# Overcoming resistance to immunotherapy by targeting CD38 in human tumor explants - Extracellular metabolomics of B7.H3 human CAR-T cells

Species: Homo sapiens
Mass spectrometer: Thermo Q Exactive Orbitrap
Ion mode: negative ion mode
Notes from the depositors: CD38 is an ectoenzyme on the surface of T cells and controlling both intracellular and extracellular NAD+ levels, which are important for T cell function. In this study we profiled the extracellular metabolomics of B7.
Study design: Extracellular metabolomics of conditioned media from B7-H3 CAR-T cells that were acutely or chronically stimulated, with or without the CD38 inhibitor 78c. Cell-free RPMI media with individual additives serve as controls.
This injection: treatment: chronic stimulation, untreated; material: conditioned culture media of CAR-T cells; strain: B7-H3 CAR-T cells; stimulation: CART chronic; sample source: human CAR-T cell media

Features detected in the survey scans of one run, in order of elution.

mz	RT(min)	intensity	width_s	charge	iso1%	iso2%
361.007	9.24	1.2e6	11	-	-	-
239.064	9.24	1.1e6	9	-	-	-
371.071	9.24	9.0e5	9	-	-	-
227.103	9.24	8.9e5	17	-	-	-
227.064	9.24	7.4e5	8	-	-	-
282.033	9.24	7.4e5	29	-	-	-
378.085	9.24	6.7e5	10	-	-	-
511.110	9.24	5.1e5	14	-	-	-
433.079	9.24	5.0e5	10	-	-	-
168.066	9.24	4.1e5	23	-	-	-
453.105	9.24	4.1e5	14	-	-	-
206.067	9.24	3.8e5	10	-	-	-
365.135	9.24	3.7e5	11	-	-	-
148.043	9.24	3.6e5	16	-	-	-
263.040	9.24	3.4e5	16	-	-	-
189.051	9.24	3.0e5	18	-	-	-
303.035	9.24	2.5e5	14	-	-	-
323.078	9.26	2.1e6	10	1	14	-
321.079	9.26	1.1e6	17	-	-	-
300.119	9.26	9.7e5	14	-	-	-
175.061	9.26	8.3e5	9	-	-	-
123.008	9.26	4.8e5	59	-	-	-
360.010	9.26	3.3e5	10	-	-	-
494.167	9.26	3.3e5	7	-	-	-
549.054	9.26	3.2e5	7	-	-	-
187.072	9.26	2.9e5	13	-	-	-
567.118	9.26	2.7e5	6	-	-	-
347.077	9.26	2.6e5	10	-	-	-
218.994	9.26	2.5e5	7	-	-	-
333.110	9.28	2.1e6	8	-	-	-
495.163	9.28	1.1e6	8	-	-	-
181.038	9.28	7.7e5	9	-	-	-
332.114	9.28	6.0e5	8	-	-	-
481.147	9.28	4.9e5	9	-	-	-
435.142	9.28	4.3e5	8	-	-	-
649.215	9.28	4.1e5	8	-	-	-
381.073	9.28	3.9e5	14	-	-	-
212.056	9.28	3.2e5	8	-	-	-
99.045	9.30	1.5e6	24	-	-	-
125.035	9.30	1.5e6	10	-	-	-
101.072	9.30	1.2e6	9	-	-	-
329.087	9.30	1.1e6	9	-	-	-
98.024	9.30	7.5e5	86	-	-	-
322.083	9.30	7.0e5	10	-	-	-
319.027	9.30	5.5e5	8	-	-	-
571.150	9.30	5.3e5	7	-	-	-
245.077	9.30	4.8e5	10	-	-	-
497.136	9.30	4.4e5	7	-	-	-
361.058	9.30	4.2e5	18	-	-	-
333.063	9.30	4.2e5	8	-	-	-
217.082	9.30	3.9e5	11	-	-	-
101.060	9.30	3.2e5	15	-	-	-
109.040	9.32	2.0e6	10	-	-	-
230.066	9.32	2.0e6	10	1	13	-
291.130	9.32	2.0e6	8	-	-	-
481.163	9.32	1.5e6	10	-	-	-
320.067	9.32	1.2e6	10	-	-	-
369.085	9.32	9.2e5	10	-	-	-
165.019	9.32	9.1e5	19	-	-	-
459.168	9.32	7.4e5	9	1	31	-
275.088	9.32	6.3e5	7	-	-	-
449.122	9.32	6.2e5	8	-	-	-
395.083	9.32	5.9e5	11	-	-	-
395.111	9.32	3.8e5	7	-	-	-
298.028	9.32	3.6e5	7	-	-	-
126.019	9.32	3.6e5	26	-	-	-
153.066	9.32	2.9e5	22	-	-	-
129.032	9.32	2.8e5	11	-	-	-
378.072	9.34	2.8e6	13	-	-	-
113.035	9.34	2.7e6	3	-	-	-
100.040	9.34	1.5e6	21	-	-	-
247.093	9.34	1.4e6	11	-	-	-
124.040	9.34	1.4e6	202	-	-	-
215.067	9.34	8.9e5	9	-	-	-
188.104	9.34	8.1e5	9	-	-	-
121.029	9.34	7.7e5	82	-	-	-
183.017	9.34	6.9e5	11	-	-	-
218.066	9.34	6.6e5	11	-	-	-
108.045	9.34	6.0e5	91	-	-	-
454.137	9.34	5.7e5	7	-	-	-
349.077	9.34	5.5e5	14	-	-	-
259.056	9.34	5.4e5	9	-	-	-
307.077	9.34	4.1e5	11	-	-	-
189.040	9.34	4.0e5	10	-	-	-
157.123	9.34	3.6e5	104	-	-	-
203.067	9.34	3.4e5	14	-	-	-
363.102	9.34	3.3e5	8	-	-	-
162.056	9.34	3.2e5	24	-	-	-
289.067	9.34	2.9e5	8	-	-	-
229.044	9.34	2.8e5	10	-	-	-
171.077	9.34	2.8e5	11	-	-	-
285.094	9.34	2.7e5	6	-	-	-
158.061	9.34	2.5e5	23	-	-	-
365.089	9.34	2.4e5	10	-	-	-
82.030	9.36	2.3e6	17	-	-	-
487.177	9.36	2.0e6	8	1	16	-
299.024	9.36	1.3e6	8	-	-	-
292.058	9.36	1.2e6	8	-	-	-
267.047	9.36	1.1e6	9	-	-	-
399.094	9.36	5.8e5	3	-	-	-
